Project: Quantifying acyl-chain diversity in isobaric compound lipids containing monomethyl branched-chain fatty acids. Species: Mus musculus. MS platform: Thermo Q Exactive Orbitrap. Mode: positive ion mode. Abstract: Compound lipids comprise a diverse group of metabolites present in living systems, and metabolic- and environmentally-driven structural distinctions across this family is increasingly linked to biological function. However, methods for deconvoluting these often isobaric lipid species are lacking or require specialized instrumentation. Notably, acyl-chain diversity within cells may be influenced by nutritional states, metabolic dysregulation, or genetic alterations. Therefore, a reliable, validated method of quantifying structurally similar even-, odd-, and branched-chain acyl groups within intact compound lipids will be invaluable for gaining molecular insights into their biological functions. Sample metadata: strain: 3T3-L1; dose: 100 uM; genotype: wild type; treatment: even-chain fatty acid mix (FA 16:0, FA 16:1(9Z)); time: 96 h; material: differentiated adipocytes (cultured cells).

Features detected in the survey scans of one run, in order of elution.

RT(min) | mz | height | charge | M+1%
20.53 | 742.5681 | 7.6e5 | 1 | 39
20.53 | 797.6517 | 6.7e5 | 1 | 51
20.53 | 281.2943 | 5.4e5 | 1 | 18
20.53 | 798.5391 | 5.0e5 | 1 | 58
20.53 | 575.4900 | 3.8e5 | 1 | 41
20.53 | 568.5769 | 1.9e5 | - | -
20.53 | 808.6406 | 1.9e5 | - | -
20.53 | 585.5235 | 1.7e5 | - | -
20.54 | 1096.0444 | 6.9e5 | 1 | 78
20.54 | 666.5656 | 5.6e5 | 1 | 46
20.54 | 680.5813 | 5.3e5 | 1 | 55
20.54 | 603.4587 | 4.5e5 | 1 | 39
20.54 | 770.5065 | 4.2e5 | 1 | 49
20.54 | 595.5873 | 3.7e5 | - | -
20.54 | 708.6125 | 3.1e5 | 1 | 48
20.56 | 652.5500 | 1.9e6 | 1 | 42
20.56 | 772.6197 | 1.5e6 | 1 | 47
20.56 | 353.2676 | 3.8e5 | 1 | 28
20.56 | 645.4472 | 3.5e5 | 1 | 42
20.56 | 694.5965 | 3.0e5 | 1 | 42
20.56 | 796.5233 | 2.8e5 | - | -
20.57 | 629.4741 | 1.8e6 | 1 | 44
20.57 | 236.0831 | 2.4e5 | - | -
20.57 | 313.2727 | 1.9e5 | - | -
20.57 | 689.5082 | 1.8e5 | 1 | 37
20.59 | 658.5389 | 1.0e6 | 1 | 51
20.59 | 534.5236 | 8.0e5 | 1 | 39
20.59 | 663.4945 | 6.1e5 | 1 | 46
20.59 | 552.5340 | 5.3e5 | 1 | 39
20.59 | 574.5157 | 3.9e5 | 1 | 28
20.59 | 790.5591 | 3.2e5 | - | -
20.59 | 684.5521 | 2.6e5 | 1 | 51
20.59 | 686.5706 | 1.7e5 | - | -
20.60 | 794.5683 | 9.9e5 | 1 | 52
20.60 | 803.5418 | 9.0e5 | 1 | 59
20.60 | 1285.8110 | 5.1e5 | 1 | 80
20.60 | 860.6121 | 2.9e5 | 1 | 55
20.60 | 810.6799 | 2.8e5 | 1 | 68
20.60 | 816.5493 | 2.1e5 | 1 | 50
20.61 | 838.6306 | 1.7e6 | 1 | 50
20.61 | 515.4118 | 1.6e6 | 1 | 32
20.61 | 532.4386 | 9.3e5 | 1 | 37
20.61 | 1263.8297 | 7.0e5 | 1 | 70
20.61 | 560.4700 | 6.5e5 | 1 | 31
20.61 | 537.3943 | 5.6e5 | 1 | 31
20.61 | 735.6595 | 5.5e5 | 1 | 56
20.61 | 758.5682 | 4.7e5 | 1 | 60
20.61 | 715.5468 | 4.5e5 | 1 | 44
20.61 | 706.5369 | 4.1e5 | 1 | 36
20.61 | 634.5393 | 3.4e5 | 1 | 41
20.61 | 755.5730 | 3.4e5 | 1 | 24
20.61 | 639.4950 | 2.3e5 | 1 | 48
20.61 | 630.6174 | 2.1e5 | 1 | 48
20.61 | 588.5010 | 1.8e5 | 1 | 32
20.63 | 710.5920 | 7.7e5 | 1 | 49
20.63 | 796.6200 | 6.1e5 | 1 | 47
20.63 | 732.5843 | 3.7e5 | 1 | 41
20.63 | 792.6696 | 3.3e5 | 1 | 57
20.64 | 568.5653 | 9.8e5 | 1 | 47
20.64 | 776.5159 | 4.6e5 | 1 | 47
20.64 | 771.6350 | 2.5e5 | - | -
20.66 | 736.6074 | 2.5e6 | 1 | 47
20.66 | 754.5343 | 2.2e6 | 1 | 42
20.66 | 741.5623 | 1.3e6 | - | -
20.66 | 435.3210 | 8.0e5 | 1 | 34
20.66 | 764.6390 | 6.8e5 | 1 | 53
20.66 | 465.3569 | 6.4e5 | 1 | 30
20.66 | 591.5336 | 4.6e5 | 1 | 36
20.66 | 792.5504 | 3.7e5 | 1 | 45
20.66 | 778.6542 | 2.7e5 | 1 | 71
20.66 | 391.2623 | 2.6e5 | - | -
20.66 | 850.5707 | 2.2e5 | 1 | 73
20.66 | 806.6857 | 2.0e5 | 1 | 62
20.66 | 757.5361 | 1.9e5 | 1 | 41
20.67 | 770.5684 | 2.0e6 | 1 | 44
20.67 | 676.5263 | 5.2e5 | 1 | 39
20.67 | 833.6731 | 1.9e5 | 1 | 56
20.67 | 782.6036 | 1.8e5 | 1 | 51
20.69 | 724.5241 | 1.9e6 | 1 | 39
20.69 | 750.5395 | 6.6e5 | 1 | 41
20.69 | 422.3256 | 6.4e5 | - | -
20.69 | 772.5222 | 1.8e5 | 1 | 51
20.69 | 805.5490 | 1.7e5 | - | -
20.70 | 465.3760 | 1.6e6 | - | -
20.70 | 740.5577 | 7.7e5 | - | -
20.70 | 1237.8136 | 4.0e5 | 1 | 53
20.70 | 746.5061 | 3.3e5 | 1 | 56
20.70 | 1259.7958 | 3.0e5 | 1 | 63
20.70 | 742.6166 | 1.8e5 | 1 | 50
20.70 | 803.6616 | 1.7e5 | 1 | 44
20.72 | 758.2206 | 2.4e6 | 1 | 73
20.72 | 650.5345 | 7.7e5 | 1 | 40
20.72 | 782.5684 | 5.5e5 | 1 | 43
20.72 | 734.6035 | 2.5e5 | 1 | 64
20.72 | 678.5661 | 2.2e5 | 1 | 46
20.72 | 655.4901 | 1.7e5 | 1 | 57
20.73 | 774.5401 | 1.6e6 | 1 | 47
20.73 | 796.5229 | 3.3e5 | 1 | 49
20.74 | 778.5736 | 1.7e6 | 1 | 55
20.76 | 784.5820 | 2.1e6 | 1 | 45
20.76 | 800.5551 | 4.4e5 | 1 | 48
20.76 | 1368.3813 | 2.9e5 | 1 | 110
20.76 | 589.5663 | 1.7e5 | 1 | 40
20.77 | 1550.2101 | 3.2e5 | 1 | 103
20.77 | 1562.1474 | 2.6e5 | 1 | 61
20.77 | 1540.1615 | 2.5e5 | 1 | 96
20.77 | 1490.1493 | 1.7e5 | 1 | 78
20.78 | 826.5704 | 1.4e6 | 1 | 55
20.78 | 1598.2073 | 5.4e5 | 1 | 100
20.78 | 789.6789 | 2.7e5 | - | -
20.78 | 846.6667 | 1.9e5 | - | -
20.80 | 785.6525 | 2.0e6 | 1 | 50
20.80 | 1576.2241 | 1.7e6 | 1 | 103
20.80 | 563.4637 | 8.5e5 | 1 | 40
20.80 | 796.6194 | 6.9e5 | 1 | 57
20.80 | 523.4713 | 6.0e5 | 1 | 40
20.80 | 811.0977 | 5.8e5 | - | -
20.80 | 878.5853 | 5.8e5 | 1 | 49
20.80 | 705.5597 | 4.4e5 | 1 | 25
20.80 | 826.6285 | 4.0e5 | 1 | 47
20.80 | 807.6330 | 3.9e5 | 1 | 42
20.80 | 285.2416 | 3.6e5 | - | -
20.80 | 563.6228 | 2.5e5 | 1 | 53
20.80 | 1204.4015 | 2.4e5 | 2 | 140
20.80 | 895.5749 | 2.0e5 | 1 | 46
20.81 | 634.5393 | 1.2e6 | 1 | 40
20.81 | 639.4956 | 6.0e5 | 1 | 44
20.81 | 558.5081 | 5.6e5 | - | -
20.81 | 813.6063 | 4.8e5 | - | -
20.81 | 758.6041 | 3.8e5 | 1 | 49
20.81 | 503.4083 | 2.8e5 | 1 | 32
20.81 | 822.6318 | 2.6e5 | 1 | 53
20.81 | 299.2573 | 2.1e5 | - | -
20.83 | 660.5547 | 1.7e6 | 1 | 42
20.83 | 796.5831 | 1.6e6 | 1 | 62
20.83 | 868.5541 | 2.9e5 | 1 | 47
20.83 | 686.5711 | 2.6e5 | 1 | 62
20.83 | 643.5282 | 2.6e5 | - | -
20.83 | 1263.8287 | 2.3e5 | - | -
20.84 | 605.4531 | 1.9e6 | 1 | 40
20.84 | 567.4972 | 1.6e6 | 1 | 42
20.84 | 1155.9698 | 7.4e5 | 1 | 76
20.84 | 665.5102 | 6.6e5 | 1 | 47
20.84 | 640.5853 | 5.0e5 | 1 | 38
20.84 | 979.7555 | 4.4e5 | 1 | 65
20.84 | 754.6169 | 4.0e5 | - | -
20.84 | 626.5707 | 3.9e5 | 1 | 46
20.84 | 668.6164 | 2.7e5 | 1 | 56
20.84 | 818.5670 | 2.2e5 | 1 | 68
20.84 | 1580.1531 | 2.2e5 | 1 | 69
20.84 | 654.6013 | 2.1e5 | 1 | 55
20.84 | 325.2728 | 1.8e5 | - | -
20.86 | 593.5127 | 1.2e6 | 1 | 42
20.86 | 631.4689 | 1.2e6 | 1 | 45
20.86 | 638.5699 | 9.9e5 | 1 | 49
20.86 | 1181.9852 | 5.2e5 | 1 | 71
20.86 | 766.5748 | 4.3e5 | 1 | 60
20.86 | 816.6369 | 4.2e5 | - | -
20.86 | 629.5487 | 3.7e5 | 1 | 34
20.86 | 666.6009 | 3.7e5 | 1 | 45
20.86 | 391.2624 | 3.0e5 | - | -
20.86 | 652.5862 | 2.8e5 | 1 | 55
20.86 | 688.5503 | 2.5e5 | 1 | 38
20.86 | 698.2537 | 2.3e5 | 1 | 67
20.86 | 1558.1772 | 2.3e5 | 1 | 110
20.86 | 598.5388 | 2.0e5 | - | -
20.86 | 452.3633 | 2.0e5 | - | -
20.86 | 694.6318 | 1.9e5 | 1 | 55
20.86 | 728.6036 | 1.7e5 | - | -
20.87 | 792.5500 | 1.8e6 | 1 | 43
20.87 | 781.6194 | 9.6e5 | 1 | 52
20.87 | 466.3790 | 2.9e5 | - | -
20.87 | 726.5658 | 2.1e5 | 1 | 56
20.87 | 676.5504 | 2.1e5 | - | -
20.87 | 1005.7717 | 1.9e5 | - | -
20.87 | 657.4673 | 1.9e5 | 1 | 59
20.89 | 814.5304 | 3.4e5 | 1 | 49
20.89 | 837.6159 | 2.2e5 | 1 | 74
20.90 | 740.5578 | 1.1e6 | 1 | 48
20.90 | 822.6576 | 6.7e5 | 1 | 55
20.90 | 586.5034 | 4.8e5 | 1 | 34
20.90 | 734.6043 | 3.0e5 | 1 | 42
20.90 | 758.5681 | 2.9e5 | - | -
20.90 | 798.6358 | 2.4e5 | 1 | 62
20.90 | 679.4301 | 2.4e5 | 1 | 43
20.90 | 844.6390 | 2.3e5 | 1 | 57
20.91 | 833.6494 | 2.0e6 | 1 | 58
20.91 | 762.5401 | 3.0e5 | 1 | 49
20.91 | 580.6021 | 2.4e5 | 1 | 58
20.93 | 617.4745 | 1.2e6 | 1 | 37
20.93 | 680.5814 | 1.1e6 | 1 | 50
20.93 | 694.5971 | 1.1e6 | 1 | 44
20.93 | 708.6128 | 7.0e5 | 1 | 43
20.93 | 659.4638 | 6.9e5 | 1 | 41
20.93 | 367.2834 | 6.9e5 | 1 | 26
20.93 | 766.6181 | 6.1e5 | 1 | 53
20.93 | 722.6281 | 5.9e5 | 1 | 52
20.93 | 665.5506 | 3.7e5 | - | -
20.93 | 547.4706 | 2.4e5 | - | -
20.94 | 776.6149 | 9.8e5 | 1 | 53
20.94 | 633.4481 | 2.1e5 | - | -
20.96 | 755.6201 | 1.9e5 | - | -
20.97 | 720.5533 | 5.1e5 | 1 | 56
20.97 | 652.6706 | 4.7e5 | 1 | 35
20.99 | 724.6076 | 8.9e5 | 1 | 51
20.99 | 551.5505 | 7.5e5 | 1 | 42
20.99 | 750.6229 | 4.7e5 | 1 | 61
20.99 | 752.6388 | 2.8e5 | 1 | 50
20.99 | 778.5731 | 2.3e5 | - | -
21.00 | 548.5396 | 2.1e6 | 1 | 43
21.00 | 566.5500 | 1.4e6 | 1 | 44
21.00 | 588.5319 | 8.0e5 | 1 | 42
21.00 | 790.5311 | 8.0e5 | 1 | 49
21.00 | 636.5555 | 5.3e5 | 1 | 40
21.00 | 605.5496 | 5.0e5 | 1 | 46
21.00 | 847.6885 | 2.5e5 | 1 | 31
21.00 | 782.6508 | 1.9e5 | 1 | 55
21.00 | 1492.1311 | 1.7e5 | 1 | 95
21.02 | 807.6345 | 1.1e6 | 1 | 52
21.02 | 641.5113 | 3.2e5 | 1 | 56
21.02 | 784.5838 | 2.9e5 | 1 | 69
21.02 | 791.5976 | 1.7e5 | 1 | 62
21.03 | 796.6208 | 3.0e5 | 1 | 57
21.03 | 1442.4000 | 1.8e5 | 1 | 116
21.05 | 780.5893 | 9.8e5 | 1 | 48
21.05 | 776.5560 | 6.3e5 | 1 | 48
21.06 | 612.5916 | 1.5e6 | 1 | 42
21.06 | 778.6161 | 1.4e6 | 1 | 51
21.06 | 756.6336 | 7.6e5 | 1 | 51
21.06 | 798.5380 | 2.2e5 | 1 | 42
21.07 | 716.5578 | 8.6e5 | 1 | 53
21.07 | 664.5502 | 8.2e5 | - | -
21.07 | 430.2427 | 3.7e5 | - | -
21.07 | 391.3048 | 2.3e5 | - | -
21.07 | 669.5059 | 2.0e5 | 1 | 40
21.07 | 692.5823 | 1.9e5 | - | -
21.08 | 804.5459 | 5.6e5 | 1 | 32
21.08 | 738.5398 | 2.5e5 | 1 | 51
21.08 | 808.6669 | 2.3e5 | 1 | 58
21.10 | 830.6474 | 6.1e5 | 1 | 49
21.10 | 665.5104 | 3.4e5 | 1 | 47
21.12 | 803.5422 | 1.1e6 | - | -
21.12 | 660.5550 | 4.7e5 | 1 | 44
21.12 | 429.2394 | 1.4e6 | - | -
21.12 | 702.5657 | 3.0e5 | 1 | 45
21.12 | 614.5485 | 1.7e5 | 1 | 55
21.14 | 840.6466 | 4.8e5 | 1 | 42
21.14 | 574.5553 | 3.7e5 | 1 | 42
21.14 | 469.3280 | 3.4e5 | - | -
21.14 | 592.5653 | 2.6e5 | 1 | 44
21.15 | 802.6309 | 1.4e6 | 1 | 56
21.15 | 821.6500 | 6.0e5 | 1 | 62
21.15 | 760.5828 | 4.6e5 | - | -
21.15 | 772.6203 | 4.0e5 | 1 | 50
21.15 | 798.6362 | 2.7e5 | - | -
21.15 | 824.6128 | 2.6e5 | 1 | 50
21.15 | 584.5239 | 1.8e5 | - | -
21.15 | 734.5683 | 1.7e5 | 1 | 46
21.16 | 799.6682 | 2.2e6 | 1 | 52
21.18 | 577.4794 | 1.7e6 | 1 | 36
21.18 | 832.2394 | 1.2e6 | 1 | 68
21.18 | 605.5835 | 3.4e5 | 1 | 45
21.18 | 593.4533 | 1.9e5 | - | -
21.19 | 537.4868 | 5.6e5 | 1 | 43
21.19 | 746.6038 | 1.9e5 | 1 | 50
21.20 | 624.5554 | 1.8e6 | 1 | 41
21.20 | 563.5025 | 1.5e6 | 1 | 40
21.20 | 629.5106 | 1.3e6 | 1 | 42
21.20 | 780.5891 | 8.5e5 | 1 | 59
21.20 | 313.2729 | 7.6e5 | 1 | 27
21.20 | 299.2573 | 6.8e5 | 1 | 19
21.20 | 804.6335 | 6.3e5 | 1 | 41
21.20 | 572.5238 | 5.8e5 | 1 | 44
21.20 | 339.2886 | 5.8e5 | 1 | 23
21.20 | 648.5551 | 4.7e5 | 1 | 44
21.20 | 653.5089 | 3.9e5 | 1 | 45
21.20 | 782.6488 | 3.6e5 | 1 | 56
21.20 | 619.4690 | 3.5e5 | 1 | 46
21.20 | 521.4555 | 3.5e5 | 1 | 31
21.20 | 993.7713 | 2.0e5 | 1 | 56
21.22 | 673.4792 | 2.3e6 | 1 | 41
21.22 | 722.6281 | 2.2e6 | 1 | 49
21.22 | 736.6439 | 1.7e6 | 1 | 54
21.22 | 666.5651 | 1.2e6 | 1 | 40
21.22 | 547.4712 | 8.2e5 | 1 | 40
21.22 | 325.2730 | 6.0e5 | 1 | 32
21.22 | 589.5180 | 3.7e5 | 1 | 40
21.22 | 802.5726 | 2.9e5 | 1 | 38
21.22 | 581.5129 | 2.6e5 | 1 | 50
21.22 | 1292.0253 | 2.1e5 | 1 | 75
21.22 | 715.4642 | 2.0e5 | - | -
21.23 | 327.2887 | 2.4e5 | - | -
21.23 | 768.5887 | 2.4e5 | - | -
21.23 | 311.2572 | 2.2e5 | - | -
21.23 | 635.5225 | 1.8e5 | 1 | 44
21.25 | 776.5552 | 9.6e5 | 1 | 47
21.25 | 798.5377 | 3.5e5 | 1 | 58
21.25 | 1047.7819 | 2.5e5 | 1 | 69
21.26 | 1517.4210 | 2.3e5 | 1 | 103
21.26 | 718.5685 | 2.3e5 | 1 | 30
21.26 | 795.6350 | 2.0e5 | 1 | 40
21.28 | 712.6074 | 8.5e5 | 1 | 42
21.28 | 467.3723 | 4.4e5 | 1 | 34
21.29 | 773.6525 | 8.7e5 | 1 | 31
21.29 | 748.6196 | 6.9e5 | 1 | 46
21.29 | 754.6159 | 1.9e5 | - | -
21.30 | 367.2834 | 3.0e5 | - | -
21.32 | 600.5190 | 2.4e6 | 1 | 35
21.32 | 743.5784 | 1.9e6 | 1 | 51
21.32 | 655.5673 | 1.7e6 | 1 | 25
21.32 | 696.6114 | 8.0e5 | 1 | 40
21.32 | 647.4640 | 7.2e5 | 1 | 49
21.32 | 710.6260 | 7.2e5 | 1 | 41
21.32 | 683.5998 | 6.8e5 | 1 | 23
21.32 | 740.6304 | 6.2e5 | 1 | 25
21.32 | 669.5847 | 6.1e5 | 1 | 27
21.32 | 818.6471 | 5.0e5 | 1 | 41
21.32 | 770.5982 | 4.5e5 | 1 | 37
21.32 | 355.2833 | 4.4e5 | 1 | 28
21.32 | 605.4746 | 4.2e5 | 1 | 32
21.32 | 778.6547 | 2.8e5 | 1 | 59
21.32 | 775.6378 | 2.4e5 | 1 | 36
21.32 | 1021.7660 | 2.3e5 | 1 | 62
21.32 | 809.7042 | 2.1e5 | - | -
21.32 | 649.5161 | 1.9e5 | 1 | 59
21.32 | 829.6508 | 1.7e5 | - | -
21.33 | 764.6384 | 1.3e6 | 1 | 60
21.33 | 798.5995 | 8.4e5 | 1 | 48
21.33 | 1265.8450 | 5.9e5 | 1 | 80
21.33 | 353.2677 | 5.3e5 | 1 | 23
21.33 | 794.6850 | 5.0e5 | 1 | 50
21.33 | 792.6705 | 2.9e5 | 1 | 57
21.33 | 812.6974 | 2.9e5 | 1 | 45
21.33 | 820.5812 | 2.6e5 | 1 | 50
21.33 | 759.5498 | 2.5e5 | - | -
21.33 | 796.6649 | 2.2e5 | 1 | 73
21.33 | 493.3882 | 2.0e5 | - | -
21.35 | 1287.8265 | 5.1e5 | 1 | 74
21.35 | 662.5709 | 4.2e5 | 1 | 43
21.35 | 549.4872 | 3.8e5 | 1 | 47
21.35 | 623.6186 | 3.0e5 | - | -
21.35 | 281.2943 | 2.9e5 | 1 | 22
21.35 | 309.3256 | 2.8e5 | - | -
21.35 | 1309.8083 | 2.0e5 | 1 | 81
21.35 | 575.5028 | 1.7e5 | - | -
21.36 | 624.6397 | 2.1e6 | 1 | 44
21.36 | 678.5654 | 1.9e6 | 1 | 50
21.36 | 282.2783 | 1.1e6 | 1 | 23
21.36 | 1152.1065 | 1.0e6 | 1 | 68
21.36 | 310.3095 | 1.0e6 | 1 | 20
21.36 | 766.6545 | 8.6e5 | 1 | 48
21.36 | 465.3570 | 7.5e5 | 1 | 26
21.36 | 769.5937 | 7.1e5 | - | -
21.36 | 972.7339 | 5.0e5 | 1 | 64
21.36 | 994.7158 | 4.8e5 | 1 | 64
21.36 | 603.5219 | 4.2e5 | 1 | 46
21.36 | 683.5211 | 4.0e5 | 1 | 50
21.36 | 780.6686 | 3.9e5 | 1 | 59
21.36 | 706.5969 | 3.5e5 | 1 | 61
21.36 | 636.5550 | 3.4e5 | 1 | 39
21.36 | 774.6344 | 3.1e5 | - | -
21.36 | 686.5703 | 2.8e5 | 1 | 58
21.36 | 667.5271 | 2.6e5 | 1 | 47
21.36 | 822.7160 | 2.4e5 | 1 | 66
21.36 | 596.6089 | 2.1e5 | 1 | 42
21.36 | 632.6333 | 2.0e5 | 1 | 48
21.36 | 714.5639 | 1.7e5 | 1 | 74
21.38 | 799.6678 | 1.2e6 | 1 | 57
21.38 | 609.6031 | 8.1e5 | - | -
21.38 | 824.6528 | 3.0e5 | 1 | 66
21.38 | 641.5115 | 2.5e5 | 1 | 56
21.38 | 745.5853 | 2.5e5 | - | -
21.38 | 850.6687 | 1.9e5 | 1 | 43
21.38 | 691.5247 | 1.7e5 | - | -
21.39 | 821.6496 | 3.6e5 | 1 | 47
21.39 | 562.5551 | 1.7e5 | 1 | 56
21.41 | 752.5559 | 5.0e5 | 1 | 47
21.41 | 704.5566 | 3.0e5 | 1 | 43
21.41 | 774.5373 | 2.0e5 | - | -
21.42 | 730.5733 | 1.5e6 | 1 | 45
21.43 | 816.6465 | 9.5e5 | 1 | 51
21.45 | 968.6995 | 3.4e5 | 1 | 64
21.46 | 790.6299 | 7.8e5 | 1 | 45
21.46 | 756.5888 | 5.6e5 | - | -
21.46 | 946.7182 | 3.6e5 | 1 | 62
21.46 | 780.5887 | 3.0e5 | 1 | 47
21.46 | 826.6677 | 2.3e5 | 1 | 45
21.48 | 842.6620 | 3.7e5 | 1 | 54
21.48 | 851.6372 | 2.4e5 | 1 | 62
21.49 | 903.6531 | 2.9e5 | 1 | 51
21.49 | 893.6240 | 2.7e5 | 1 | 52
21.49 | 920.6434 | 1.8e5 | 1 | 50
21.51 | 395.3145 | 4.3e5 | 1 | 34
21.52 | 756.6344 | 3.0e5 | 1 | 41
21.54 | 906.2582 | 5.0e5 | 1 | 74
21.54 | 806.6860 | 3.2e5 | 1 | 62
21.54 | 981.7715 | 2.3e5 | 1 | 71
21.54 | 811.6405 | 2.2e5 | 1 | 67
21.54 | 649.4535 | 2.1e5 | 1 | 32
21.55 | 603.5340 | 1.0e6 | 1 | 45
